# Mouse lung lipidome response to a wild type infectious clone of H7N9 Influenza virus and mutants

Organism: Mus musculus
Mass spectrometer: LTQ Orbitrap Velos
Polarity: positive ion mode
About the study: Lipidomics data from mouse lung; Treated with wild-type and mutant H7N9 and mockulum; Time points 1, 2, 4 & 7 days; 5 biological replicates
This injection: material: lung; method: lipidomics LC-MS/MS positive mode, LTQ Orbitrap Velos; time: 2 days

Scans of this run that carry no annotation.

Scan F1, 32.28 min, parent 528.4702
{"peak_mz": [343.3879, 353.1784, 365.3647, 452.4193, 465.3517, 468.3340, 470.4206, 483.4048, 510.4334, 511.3645], "ab": [15, 18, 14, 13, 83, 15, 49, 68, 82, 100]}

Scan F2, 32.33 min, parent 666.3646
{"peak_mz": [215.1418, 223.0505, 271.2038, 279.1130, 335.1750, 433.1513, 453.1205, 509.1818, 565.2448, 621.3065], "ab": [3, 4, 7, 9, 9, 7, 9, 41, 13, 100]}

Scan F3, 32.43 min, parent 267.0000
{"peak_mz": [123.1412, 169.1288, 203.2416, 207.1759, 209.1505, 211.1464, 221.2669, 231.1917, 248.2901, 249.2012], "ab": [11, 19, 6, 8, 16, 25, 9, 29, 7, 100]}

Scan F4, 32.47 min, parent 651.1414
{"peak_mz": [184.0606, 331.2795, 341.3559, 587.6830, 591.5746, 595.3785, 605.4894, 606.5951, 632.5455, 633.5797], "ab": [23, 23, 29, 20, 26, 31, 41, 31, 69, 100]}

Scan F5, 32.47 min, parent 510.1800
{"peak_mz": [237.0777, 238.0781, 239.0744, 311.0949, 313.0938], "ab": [100, 33, 75, 2, 4]}

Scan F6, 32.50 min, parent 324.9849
{"peak_mz": [169.0553, 247.2798, 265.2180, 279.1093, 280.3220, 282.7968, 289.2498, 306.1936, 307.2227, 308.1501], "ab": [7, 9, 16, 22, 14, 9, 24, 19, 100, 9]}

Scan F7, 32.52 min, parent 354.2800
{"peak_mz": [103.0880, 175.0979, 267.0172, 336.3830, 337.2889, 339.1687], "ab": [100, 73, 35, 11, 38, 2]}

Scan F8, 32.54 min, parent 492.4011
{"peak_mz": [270.2303, 447.3481, 474.3593, 475.3814], "ab": [14, 100, 7, 3]}

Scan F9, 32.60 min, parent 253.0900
{"peak_mz": [123.0531, 151.1127, 177.1530, 193.0809, 195.0017, 197.1518, 211.1300, 211.8610, 217.1935, 235.1605], "ab": [5, 5, 10, 13, 67, 14, 75, 5, 17, 100]}

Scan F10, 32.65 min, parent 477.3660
{"peak_mz": [95.0856, 100.1115, 309.8366, 417.8575, 447.5322], "ab": [72, 74, 61, 100, 60]}

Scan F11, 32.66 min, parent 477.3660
{"peak_mz": [341.3789, 370.1300, 378.2047, 403.4461, 417.3027, 431.4793, 432.3742, 459.4588, 460.2532, 469.0168], "ab": [7, 10, 5, 8, 8, 16, 40, 100, 59, 6]}

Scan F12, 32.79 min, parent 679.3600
{"peak_mz": [373.4054, 494.3663, 575.2015, 602.8979, 619.5002, 633.4823, 634.5326, 660.6785, 661.5471, 662.6145], "ab": [17, 22, 14, 26, 34, 15, 18, 31, 100, 53]}

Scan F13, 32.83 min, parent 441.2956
{"peak_mz": [269.3120, 283.3031, 301.1377, 315.2030, 329.2622, 381.3161, 385.3091, 396.4387, 423.3988, 424.4204], "ab": [49, 61, 32, 72, 32, 70, 96, 48, 100, 46]}

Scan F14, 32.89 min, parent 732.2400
{"peak_mz": [184.0053, 355.0655, 357.0675, 373.0765, 430.1885, 431.0707, 445.1667, 446.1971, 447.0966, 669.0894], "ab": [100, 8, 9, 11, 10, 22, 8, 10, 21, 19]}

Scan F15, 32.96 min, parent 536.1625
{"peak_mz": [149.0440, 167.0544, 221.0830, 225.0417, 281.0496, 299.0602, 344.9743, 359.0264, 415.0340, 417.8550], "ab": [67, 17, 12, 9, 73, 100, 34, 13, 14, 10]}

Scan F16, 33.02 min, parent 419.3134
{"peak_mz": [85.1195, 113.1115, 127.0512, 141.0637, 148.9695, 261.0654, 275.0727, 289.0975, 293.1388, 307.2397], "ab": [16, 10, 58, 12, 12, 22, 100, 27, 18, 5]}

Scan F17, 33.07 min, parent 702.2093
{"peak_mz": [364.3200, 371.0692, 429.1860, 517.3886, 626.5825, 644.4485, 667.1354, 683.8309, 684.4882, 685.7035], "ab": [47, 45, 61, 37, 33, 57, 48, 31, 100, 52]}

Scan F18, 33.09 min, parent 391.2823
{"peak_mz": [71.0615, 113.0603, 148.9559, 166.9528, 233.0894, 260.9981, 279.0867, 373.3419, 374.3029], "ab": [13, 33, 100, 21, 2, 22, 94, 9, 2]}

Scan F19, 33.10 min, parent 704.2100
{"peak_mz": [184.0220, 431.0156, 516.3919, 563.5558, 617.4324, 641.7050, 646.5518, 669.2112, 686.3633, 687.4086], "ab": [100, 15, 8, 25, 12, 12, 10, 16, 56, 12]}

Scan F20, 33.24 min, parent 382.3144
{"peak_mz": [103.0666, 175.0806, 239.8962, 322.2746, 323.3376, 334.3336, 337.2995, 340.2580, 364.3977, 365.2581], "ab": [100, 56, 3, 5, 6, 4, 30, 4, 33, 14]}

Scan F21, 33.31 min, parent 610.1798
{"peak_mz": [149.0439, 221.0829, 239.0934, 281.0493, 285.0078, 299.0599, 355.0677, 400.9821, 415.0342, 418.9925], "ab": [15, 28, 11, 16, 29, 20, 100, 13, 10, 7]}

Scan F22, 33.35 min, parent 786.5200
{"peak_mz": [183.9968, 599.7397, 601.5684, 645.6758, 665.5968, 688.4857, 728.6061, 750.3861, 768.6429, 769.5155], "ab": [41, 6, 100, 13, 6, 7, 7, 5, 29, 10]}

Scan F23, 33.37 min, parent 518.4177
{"peak_mz": [388.3044, 419.4399, 437.3634, 455.2940, 459.3088, 460.3773, 473.4428, 483.3347, 500.3152, 501.3230], "ab": [9, 54, 16, 51, 11, 15, 100, 25, 77, 40]}

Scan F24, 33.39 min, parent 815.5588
{"peak_mz": [183.9765, 433.2510, 505.1847, 599.5793, 629.6934, 630.6335, 631.6312, 798.0273, 798.6663, 799.5726], "ab": [21, 7, 15, 4, 6, 7, 100, 4, 36, 24]}

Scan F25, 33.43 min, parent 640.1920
{"peak_mz": [281.0909, 297.1247, 355.2338, 371.2057, 577.5890, 583.3572, 584.2855, 595.0201, 621.5668, 622.5748], "ab": [100, 60, 43, 55, 39, 41, 47, 68, 41, 57]}

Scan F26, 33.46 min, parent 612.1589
{"peak_mz": [149.0441, 221.0829, 239.0940, 285.0082, 287.0060, 299.0600, 301.0576, 355.0680, 356.0691, 357.0663], "ab": [31, 36, 19, 36, 28, 21, 18, 68, 34, 100]}

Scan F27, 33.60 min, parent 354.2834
{"peak_mz": [103.0483, 175.0316, 266.8752, 309.2779, 336.3115, 337.2213], "ab": [100, 71, 3, 4, 11, 35]}

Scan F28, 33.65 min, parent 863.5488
{"peak_mz": [656.6609, 678.5576, 696.6847, 733.5912, 775.8931, 776.6294, 786.5594, 804.3011, 815.6145, 845.6949], "ab": [24, 100, 15, 15, 14, 63, 16, 31, 21, 45]}

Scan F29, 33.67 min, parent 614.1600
{"peak_mz": [281.1079, 297.0913, 299.1238, 355.1179, 357.0144, 358.1323, 359.1038, 373.1016, 596.5193, 597.2396], "ab": [27, 19, 19, 18, 37, 20, 20, 27, 49, 100]}

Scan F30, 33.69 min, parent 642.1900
{"peak_mz": [281.0938, 282.9862, 357.1237, 373.1136, 579.2999, 584.4530, 596.4348, 597.2546, 624.4873, 625.5542], "ab": [49, 44, 36, 48, 52, 34, 52, 90, 100, 70]}

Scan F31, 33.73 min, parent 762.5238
{"peak_mz": [183.9664, 184.9827, 481.1286, 577.5596, 621.6340, 744.5509], "ab": [15, 2, 3, 100, 12, 10]}

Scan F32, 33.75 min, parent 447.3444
{"peak_mz": [85.1188, 99.0878, 141.0387, 149.0068, 289.1034, 307.1666, 343.0670, 402.3690, 429.3303, 431.1506], "ab": [17, 15, 67, 8, 100, 34, 4, 4, 14, 37]}

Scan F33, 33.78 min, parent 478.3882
{"peak_mz": [100.1116, 123.0812, 149.0224, 183.9896, 184.0755, 191.9392, 304.9008, 322.9153, 360.8367, 419.8498], "ab": [100, 29, 44, 25, 23, 26, 37, 44, 57, 100]}

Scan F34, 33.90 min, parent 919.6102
{"peak_mz": [337.0516, 716.6494, 734.5959, 757.5948, 770.6663, 832.8397, 859.6174, 861.9865, 875.7351, 901.7717], "ab": [27, 22, 24, 34, 26, 87, 40, 23, 26, 100]}

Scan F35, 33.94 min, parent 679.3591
{"peak_mz": [184.0632, 317.8609, 494.4186, 549.2955, 591.6161, 598.4667, 621.4901, 623.4927, 661.3471, 662.4614], "ab": [12, 17, 26, 19, 13, 13, 12, 18, 100, 82]}

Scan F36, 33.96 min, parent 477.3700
{"peak_mz": [370.2090, 403.3329, 417.2533, 419.3863, 431.3675, 432.3430, 433.3515, 441.4048, 459.4137, 460.2502], "ab": [7, 5, 10, 17, 16, 100, 7, 25, 49, 32]}

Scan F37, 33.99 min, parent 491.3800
{"peak_mz": [403.3211, 431.3570, 433.3564, 445.5077, 446.3170, 455.1046, 461.2341, 473.3416, 474.4182, 482.2544], "ab": [12, 29, 20, 13, 24, 9, 13, 100, 12, 11]}

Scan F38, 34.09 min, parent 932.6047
{"peak_mz": [380.1451, 450.3709, 792.7462, 813.4415, 845.6576, 847.5789, 870.4838, 888.3712, 896.3510, 914.4897], "ab": [62, 84, 59, 57, 55, 86, 61, 81, 97, 100]}

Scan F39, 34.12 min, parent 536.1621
{"peak_mz": [149.0441, 167.0545, 221.0831, 223.0628, 281.0498, 299.0604, 341.0158, 344.9747, 359.0270, 415.0348], "ab": [60, 13, 11, 9, 76, 100, 9, 26, 17, 37]}

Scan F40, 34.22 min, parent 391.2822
{"peak_mz": [113.0862, 148.9758, 166.9312, 261.0207, 279.1322, 373.3872], "ab": [36, 98, 21, 23, 100, 7]}

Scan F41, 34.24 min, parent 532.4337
{"peak_mz": [100.1116, 345.4022, 375.1721, 378.2586, 431.2328, 472.4480, 472.8752, 487.2968, 490.8807, 514.0172], "ab": [100, 5, 32, 6, 20, 9, 10, 7, 5, 5]}

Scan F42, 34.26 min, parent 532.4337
{"peak_mz": [431.3960, 433.3892, 451.3090, 469.2821, 470.3325, 487.3206, 496.3414, 500.4279, 514.3350, 515.4265], "ab": [7, 60, 11, 22, 9, 100, 10, 8, 50, 43]}

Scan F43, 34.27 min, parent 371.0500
{"peak_mz": [116.9675, 159.0140, 195.0348, 268.9484, 285.0081, 310.9952, 329.0056, 353.0418, 355.0680, 371.0528], "ab": [15, 3, 100, 8, 9, 10, 11, 4, 12, 5]}

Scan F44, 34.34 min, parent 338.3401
{"peak_mz": [149.1630, 191.2376, 207.2011, 226.2368, 254.2888, 278.1179, 293.1757, 303.3088, 320.2416, 321.3266], "ab": [4, 3, 3, 3, 5, 4, 17, 40, 34, 100]}

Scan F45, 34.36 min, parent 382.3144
{"peak_mz": [103.0765, 175.0740, 283.2304, 306.2017, 319.2549, 322.2785, 337.2638, 346.3111, 364.3643, 365.3376], "ab": [100, 60, 5, 4, 5, 7, 20, 7, 38, 16]}

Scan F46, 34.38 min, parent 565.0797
{"peak_mz": [335.2072, 371.0367, 467.3076, 504.9477, 507.4261, 509.3276, 528.6810, 546.7158, 547.4182, 548.4106], "ab": [10, 100, 4, 4, 5, 26, 5, 14, 20, 8]}

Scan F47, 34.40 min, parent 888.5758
{"peak_mz": [455.4057, 456.2914, 703.6896, 800.5980, 801.5903, 828.6210, 830.7146, 852.6182, 857.6586, 870.5294], "ab": [30, 36, 100, 73, 45, 19, 21, 18, 24, 75]}

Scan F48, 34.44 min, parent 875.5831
{"peak_mz": [672.5859, 690.7937, 770.5906, 787.6387, 788.5499, 789.4908, 790.5714, 815.5446, 830.5979, 857.7545], "ab": [20, 100, 24, 31, 29, 20, 38, 29, 30, 49]}

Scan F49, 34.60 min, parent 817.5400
{"peak_mz": [184.0723, 185.0759, 195.0018, 219.1730, 313.2724, 385.2708, 415.2187, 433.2303, 487.2195, 505.2297], "ab": [100, 11, 25, 7, 22, 7, 14, 46, 20, 49]}

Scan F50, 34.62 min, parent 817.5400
{"peak_mz": [433.2549, 487.3678, 505.2910, 573.5728, 576.2831, 631.9286, 632.6456, 645.6446, 799.5919, 800.6035], "ab": [37, 17, 60, 14, 37, 17, 79, 33, 100, 20]}

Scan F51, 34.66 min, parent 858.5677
{"peak_mz": [207.9668, 640.5620, 651.6854, 672.6095, 673.5597, 760.6355, 771.6038, 802.5632, 822.6854, 840.6936], "ab": [4, 4, 15, 9, 100, 4, 73, 7, 5, 19]}

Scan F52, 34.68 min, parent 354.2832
{"peak_mz": [103.0229, 175.0836, 266.9908, 309.1765, 336.3259, 337.2475], "ab": [100, 78, 6, 3, 11, 40]}

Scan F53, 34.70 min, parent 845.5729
{"peak_mz": [120.9661, 163.1107, 184.0722, 217.1581, 219.1730, 260.1634, 339.2875, 346.1743, 506.2309, 507.2377], "ab": [5, 5, 32, 17, 100, 8, 5, 12, 11, 5]}

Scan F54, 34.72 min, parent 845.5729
{"peak_mz": [217.0962, 219.0703, 346.1248, 507.2760, 564.3127, 576.3663, 632.2845, 660.5734, 688.4714, 827.6632], "ab": [12, 28, 18, 6, 100, 10, 54, 19, 12, 12]}

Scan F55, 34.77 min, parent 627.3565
{"peak_mz": [195.0510, 269.2080, 341.2997, 551.4433, 564.6082, 567.6409, 569.4353, 581.6985, 609.5201, 610.4908], "ab": [36, 11, 100, 5, 11, 4, 7, 4, 21, 9]}

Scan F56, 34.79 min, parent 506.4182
{"peak_mz": [155.1179, 281.0622, 289.1302, 425.3151, 443.3804, 446.2559, 447.5014, 461.3012, 488.3783, 489.4701], "ab": [8, 4, 7, 4, 14, 5, 4, 100, 39, 12]}

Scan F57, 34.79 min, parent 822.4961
{"peak_mz": [164.0058, 184.0723, 219.1731, 241.1549, 282.1449, 325.1505, 368.1562, 386.1668, 586.3216, 822.4987], "ab": [38, 35, 100, 19, 24, 52, 83, 32, 42, 36]}

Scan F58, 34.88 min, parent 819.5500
{"peak_mz": [337.3232, 339.2569, 340.2809, 433.2657, 459.2661, 481.2639, 483.2959, 633.6410, 634.5662, 801.5470], "ab": [14, 13, 14, 17, 19, 60, 11, 11, 100, 44]}

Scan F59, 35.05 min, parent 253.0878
{"peak_mz": [122.9915, 174.9536, 193.0820, 194.9797, 197.1400, 207.2213, 211.0314, 217.1754, 235.1341, 236.1079], "ab": [6, 6, 27, 79, 11, 20, 85, 21, 100, 7]}

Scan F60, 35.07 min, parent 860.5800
{"peak_mz": [207.9117, 610.6747, 675.5801, 755.6986, 773.5171, 800.3986, 802.5967, 824.7245, 842.6849, 843.8513], "ab": [6, 5, 100, 4, 39, 5, 5, 9, 43, 11]}

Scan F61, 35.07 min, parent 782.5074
{"peak_mz": [184.0722, 219.1730, 260.1630, 303.1687, 346.1744], "ab": [63, 100, 52, 22, 32]}

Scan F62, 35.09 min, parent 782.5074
{"peak_mz": [183.9946, 219.1671, 260.0794, 303.1489, 346.1258, 563.4005, 564.3649, 641.5115, 723.6326, 764.4603], "ab": [8, 4, 43, 10, 46, 4, 100, 7, 6, 5]}

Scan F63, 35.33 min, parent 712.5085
{"peak_mz": [154.9019, 376.2556, 449.2832, 450.2835, 455.2764, 456.5176, 576.6232, 614.3406, 631.5471, 694.6215], "ab": [47, 52, 34, 43, 34, 57, 73, 65, 40, 100]}

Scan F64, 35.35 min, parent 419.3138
{"peak_mz": [71.0641, 85.1031, 127.0378, 141.0670, 148.9492, 261.1259, 275.1011, 289.1445, 293.1594, 401.3288], "ab": [6, 13, 47, 5, 21, 9, 100, 8, 21, 9]}

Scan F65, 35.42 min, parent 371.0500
{"peak_mz": [128.9572, 147.0085, 194.9857, 241.0658, 259.1457, 294.9623, 310.9734, 328.9843, 353.1420, 355.0056], "ab": [11, 9, 24, 13, 35, 11, 10, 100, 25, 17]}

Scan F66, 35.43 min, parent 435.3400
{"peak_mz": [98.9837, 109.1007, 149.0225, 150.0258, 151.0278, 155.0104, 208.9516, 210.9485, 212.9440, 253.2496], "ab": [100, 5, 10, 14, 4, 3, 5, 19, 6, 4]}

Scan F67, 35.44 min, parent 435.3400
{"peak_mz": [127.0993, 128.0763, 141.0837, 142.1083, 276.1758, 277.1354, 290.2082, 291.1155, 322.9310, 417.3668], "ab": [67, 48, 78, 68, 78, 87, 93, 100, 48, 58]}

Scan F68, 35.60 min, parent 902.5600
{"peak_mz": [470.6774, 603.6353, 717.7527, 740.6387, 815.5809, 816.8600, 817.6616, 842.4849, 844.8578, 884.7623], "ab": [30, 31, 39, 34, 100, 31, 24, 31, 41, 76]}

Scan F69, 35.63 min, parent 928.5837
{"peak_mz": [286.9889, 287.9921, 304.9975, 509.1999], "ab": [100, 16, 4, 2]}

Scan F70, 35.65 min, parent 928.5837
{"peak_mz": [286.9097, 287.9698, 623.5211, 664.5698, 910.8138, 928.5953], "ab": [27, 7, 100, 5, 4, 12]}

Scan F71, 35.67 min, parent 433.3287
{"peak_mz": [85.1161, 99.1060, 127.0470, 141.0485, 148.9110, 274.0239, 275.0966, 289.0760, 293.1375, 307.1270], "ab": [30, 16, 56, 65, 9, 4, 95, 100, 22, 27]}

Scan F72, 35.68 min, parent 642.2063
{"peak_mz": [149.0437, 223.0621, 225.0418, 237.0776, 281.0497, 285.0079, 299.0604, 341.0154, 355.0679, 359.0261], "ab": [7, 17, 6, 56, 22, 39, 25, 12, 100, 20]}

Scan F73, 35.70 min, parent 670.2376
{"peak_mz": [223.0691, 355.1218, 371.1424, 407.1479, 429.0629, 445.1590, 463.2097, 577.1326, 593.1832, 607.1629], "ab": [16, 100, 71, 8, 7, 42, 15, 8, 80, 21]}

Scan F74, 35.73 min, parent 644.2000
{"peak_mz": [355.0796, 356.0970, 357.0750, 371.1807, 372.1149, 373.1067, 447.1465, 594.4537, 595.2103, 609.2131], "ab": [17, 11, 31, 18, 13, 38, 24, 16, 100, 20]}

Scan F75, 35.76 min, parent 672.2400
{"peak_mz": [355.0314, 356.0225, 357.0254, 371.0779, 372.0670, 373.0887, 445.0998, 447.0857, 595.0497, 609.1519], "ab": [34, 24, 56, 27, 20, 56, 10, 26, 100, 19]}

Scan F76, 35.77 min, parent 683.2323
{"peak_mz": [498.5527, 607.6597, 619.7167, 624.5034, 625.6183, 637.4219, 638.4648, 651.4894, 664.5995, 665.6117], "ab": [22, 22, 27, 45, 33, 18, 100, 20, 24, 26]}

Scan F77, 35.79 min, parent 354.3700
{"peak_mz": [103.0619, 175.0771, 266.9756, 309.2473, 336.3783, 337.2543, 339.0875], "ab": [100, 76, 28, 4, 10, 31, 3]}

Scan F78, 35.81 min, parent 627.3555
{"peak_mz": [195.0326, 269.2776, 341.3568, 342.1647, 563.6671, 569.4712, 581.8774, 582.6740, 609.4796, 610.5594], "ab": [26, 6, 100, 7, 5, 7, 8, 5, 16, 9]}

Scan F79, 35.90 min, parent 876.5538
{"peak_mz": [553.4136, 577.6038, 613.3943, 691.7169, 770.5876, 771.6001, 789.5039, 791.5938, 831.6224, 858.5332], "ab": [20, 18, 16, 27, 22, 100, 33, 40, 68, 38]}

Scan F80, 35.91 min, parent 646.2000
{"peak_mz": [357.0576, 359.0609, 373.0475, 374.1359, 375.1016, 447.1087, 448.1172, 449.2018, 597.0721, 611.1766], "ab": [22, 15, 23, 10, 16, 10, 6, 13, 100, 19]}

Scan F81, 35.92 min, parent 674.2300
{"peak_mz": [357.0696, 358.1672, 359.1140, 373.1449, 374.1169, 375.1208, 449.1629, 596.4129, 597.2009, 611.3958], "ab": [64, 30, 37, 50, 20, 33, 30, 23, 100, 24]}

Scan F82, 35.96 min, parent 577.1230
{"peak_mz": [221.1102, 281.0110, 321.3503, 355.1534, 415.0688, 489.1654, 517.5100, 558.4886, 559.4722, 560.4954], "ab": [52, 33, 15, 65, 38, 17, 21, 37, 100, 42]}

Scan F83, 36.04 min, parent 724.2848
{"peak_mz": [361.2950, 364.2121, 366.3058, 539.4865, 583.6030, 665.3796, 679.5879, 705.6074, 706.6735, 707.6083], "ab": [29, 82, 27, 31, 28, 32, 24, 23, 100, 29]}

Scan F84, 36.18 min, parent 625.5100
{"peak_mz": [169.0526, 239.1546, 313.2756, 314.2501, 315.2141, 367.3177, 368.3241, 369.2743, 387.2016, 607.6282], "ab": [16, 17, 78, 100, 35, 17, 28, 17, 24, 20]}

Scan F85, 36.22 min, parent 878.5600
{"peak_mz": [286.9062, 550.5382, 565.6102, 591.5936, 693.6544, 791.5189, 797.7916, 820.6404, 860.5975, 861.7261], "ab": [17, 20, 18, 17, 82, 71, 19, 21, 100, 38]}

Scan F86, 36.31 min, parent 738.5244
{"peak_mz": [198.9091, 364.2845, 375.2320, 553.4835, 597.5049, 637.4509, 675.6016, 693.5415, 720.6891, 721.5740], "ab": [25, 16, 100, 11, 79, 10, 9, 11, 43, 12]}

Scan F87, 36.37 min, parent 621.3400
{"peak_mz": [161.0349, 225.0308, 229.0270, 239.0438, 281.1744, 337.1687, 415.1968, 433.1819, 509.2175, 565.2771], "ab": [5, 17, 9, 16, 5, 16, 100, 5, 8, 39]}

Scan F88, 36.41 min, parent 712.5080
{"peak_mz": [361.3109, 375.3132, 376.3304, 393.2795, 450.2803, 576.5829, 654.4064, 667.3888, 694.5994, 712.5055], "ab": [30, 13, 19, 12, 15, 41, 12, 16, 21, 100]}

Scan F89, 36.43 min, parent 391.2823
{"peak_mz": [71.0849, 113.0482, 148.9510, 166.9807, 233.1339, 259.8857, 261.0848, 279.1131, 346.2195, 373.3925], "ab": [13, 35, 100, 19, 3, 3, 22, 100, 2, 8]}

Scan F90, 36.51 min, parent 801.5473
{"peak_mz": [203.0562, 219.0688, 219.7589, 504.0805, 560.3392, 727.7284, 728.5176, 782.6793, 783.8987, 784.5416], "ab": [7, 100, 3, 2, 4, 3, 8, 3, 14, 32]}

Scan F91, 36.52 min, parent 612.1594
{"peak_mz": [149.0443, 221.0834, 281.0498, 285.0083, 287.0054, 299.0601, 355.0684, 356.0702, 357.0662, 402.9803], "ab": [28, 27, 17, 26, 17, 19, 66, 28, 100, 19]}

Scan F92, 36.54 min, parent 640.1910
{"peak_mz": [281.0034, 297.0431, 298.9501, 355.0221, 371.0982, 373.0305, 583.2887, 594.4860, 595.2717, 622.4584], "ab": [100, 98, 43, 52, 14, 18, 21, 15, 66, 20]}

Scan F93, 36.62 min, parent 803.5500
{"peak_mz": [90.9507, 140.8436, 184.0724, 185.0760, 219.1731, 220.1765, 221.1796, 458.7660, 544.4656, 684.9432], "ab": [4, 5, 76, 8, 100, 60, 14, 4, 4, 4]}

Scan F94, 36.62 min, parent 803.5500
{"peak_mz": [203.1047, 219.1338, 220.1131, 221.1071, 729.5460, 730.4750, 754.4940, 784.7477, 785.8503, 786.5953], "ab": [7, 100, 89, 23, 6, 15, 8, 7, 25, 57]}

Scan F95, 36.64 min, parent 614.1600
{"peak_mz": [281.0648, 282.9842, 297.0481, 298.0407, 299.0126, 301.0500, 357.1015, 373.0948, 596.9567, 597.6227], "ab": [12, 18, 20, 8, 27, 9, 18, 9, 100, 11]}

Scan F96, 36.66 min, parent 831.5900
{"peak_mz": [203.1393, 219.0705, 220.0681, 221.0816, 637.3562, 646.6788, 743.6202, 771.6041, 812.7119, 813.6505], "ab": [10, 100, 69, 16, 11, 8, 6, 6, 5, 9]}

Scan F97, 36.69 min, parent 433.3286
{"peak_mz": [85.0744, 99.0894, 127.0840, 141.0582, 148.9804, 275.1273, 289.0744, 293.1365, 307.1523, 320.9964], "ab": [22, 11, 46, 56, 16, 94, 100, 15, 12, 5]}

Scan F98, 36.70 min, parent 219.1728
{"peak_mz": [137.1243, 145.0478, 150.0327, 159.0574, 163.0729, 173.1112, 178.1376, 191.1658, 201.1241, 203.0689], "ab": [26, 55, 19, 88, 31, 21, 27, 42, 99, 100]}

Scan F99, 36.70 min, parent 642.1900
{"peak_mz": [281.0510, 282.0483, 283.1000, 297.0513, 299.1425, 355.1031, 371.1208, 445.1648, 593.0931, 597.1699], "ab": [31, 20, 26, 24, 26, 56, 65, 40, 100, 41]}

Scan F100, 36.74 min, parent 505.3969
{"peak_mz": [281.1429, 424.3439, 442.3518, 446.3379, 460.4100, 486.7771, 487.4323, 488.4421, 489.2116, 496.8177], "ab": [11, 11, 19, 10, 39, 20, 100, 33, 16, 12]}
